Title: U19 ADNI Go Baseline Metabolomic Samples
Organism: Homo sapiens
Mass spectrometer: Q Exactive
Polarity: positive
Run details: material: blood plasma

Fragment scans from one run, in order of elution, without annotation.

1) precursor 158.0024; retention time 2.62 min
MZ:55.9350 | relInt:298; MZ:70.9584 | relInt:50; MZ:72.0812 | relInt:74; MZ:72.9376 | relInt:131; MZ:73.9455 | relInt:43; MZ:78.9974 | relInt:176; MZ:88.9687 | relInt:67; MZ:89.9402 | relInt:31; MZ:90.9479 | relInt:125; MZ:90.9769 | relInt:222; MZ:97.0078 | relInt:516; MZ:98.0967 | relInt:82; MZ:106.9920 | relInt:948; MZ:107.9505 | relInt:92; MZ:111.9685 | relInt:36; MZ:113.9636 | relInt:480; MZ:125.0023 | relInt:999; MZ:125.9608 | relInt:75; MZ:128.9505 | relInt:435; MZ:131.9740 | relInt:185; MZ:135.9449 | relInt:243; MZ:141.9585 | relInt:45; MZ:146.9609 | relInt:164; MZ:153.9559 | relInt:48

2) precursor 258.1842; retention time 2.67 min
MZ:67.8859 | relInt:60; MZ:78.9377 | relInt:79; MZ:85.0287 | relInt:181; MZ:113.0599 | relInt:88; MZ:140.0679 | relInt:223; MZ:148.9402 | relInt:75; MZ:167.0698 | relInt:198; MZ:185.0804 | relInt:171; MZ:217.9811 | relInt:69; MZ:219.1273 | relInt:66; MZ:229.9747 | relInt:72; MZ:237.0347 | relInt:79; MZ:258.1846 | relInt:999

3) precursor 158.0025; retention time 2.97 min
MZ:55.9350 | relInt:208; MZ:70.9584 | relInt:30; MZ:72.0812 | relInt:142; MZ:72.9376 | relInt:101; MZ:78.9974 | relInt:160; MZ:88.9687 | relInt:39; MZ:90.9480 | relInt:59; MZ:90.9769 | relInt:271; MZ:97.0078 | relInt:405; MZ:98.0965 | relInt:74; MZ:106.9920 | relInt:899; MZ:107.9504 | relInt:69; MZ:111.9683 | relInt:32; MZ:113.9636 | relInt:386; MZ:125.0023 | relInt:999; MZ:125.9607 | relInt:41; MZ:128.9505 | relInt:382; MZ:131.9738 | relInt:126; MZ:135.9450 | relInt:213; MZ:141.1382 | relInt:36; MZ:141.9580 | relInt:30; MZ:146.9611 | relInt:94; MZ:153.9552 | relInt:81

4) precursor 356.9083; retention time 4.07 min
MZ:52.0693 | relInt:48; MZ:62.0014 | relInt:43; MZ:68.9172 | relInt:39; MZ:80.9482 | relInt:140; MZ:82.9454 | relInt:66; MZ:90.9769 | relInt:999; MZ:152.1033 | relInt:56; MZ:164.9202 | relInt:52; MZ:215.1489 | relInt:53; MZ:220.9338 | relInt:670; MZ:233.0459 | relInt:62; MZ:288.9208 | relInt:250; MZ:352.1357 | relInt:53

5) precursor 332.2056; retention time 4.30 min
MZ:53.0357 | relInt:64; MZ:67.0416 | relInt:49; MZ:72.0754 | relInt:61; MZ:80.9482 | relInt:277; MZ:81.8777 | relInt:60; MZ:82.9451 | relInt:110; MZ:82.9581 | relInt:69; MZ:90.9769 | relInt:94; MZ:97.0826 | relInt:52; MZ:113.0597 | relInt:198; MZ:128.9532 | relInt:999; MZ:149.0594 | relInt:182; MZ:189.1632 | relInt:75; MZ:196.9604 | relInt:91; MZ:304.1240 | relInt:72

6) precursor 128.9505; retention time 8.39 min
MZ:77.9991 | relInt:88; MZ:86.0067 | relInt:60; MZ:87.0043 | relInt:999; MZ:96.0095 | relInt:103; MZ:111.9683 | relInt:49; MZ:112.9667 | relInt:43; MZ:113.9636 | relInt:738

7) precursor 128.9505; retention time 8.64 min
MZ:77.9991 | relInt:87; MZ:86.0066 | relInt:59; MZ:87.0043 | relInt:999; MZ:96.0095 | relInt:103; MZ:97.0077 | relInt:35; MZ:111.9683 | relInt:52; MZ:113.9636 | relInt:703

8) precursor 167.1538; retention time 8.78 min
MZ:84.9600 | relInt:999; MZ:102.9703 | relInt:193; MZ:120.9806 | relInt:75; MZ:125.9861 | relInt:37; MZ:128.0190 | relInt:30; MZ:143.9963 | relInt:50; MZ:146.0294 | relInt:59; MZ:167.1537 | relInt:197

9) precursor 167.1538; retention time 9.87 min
MZ:84.9600 | relInt:999; MZ:102.9703 | relInt:174; MZ:120.9806 | relInt:76; MZ:125.9859 | relInt:38; MZ:128.0191 | relInt:42; MZ:143.9965 | relInt:41; MZ:167.1537 | relInt:184
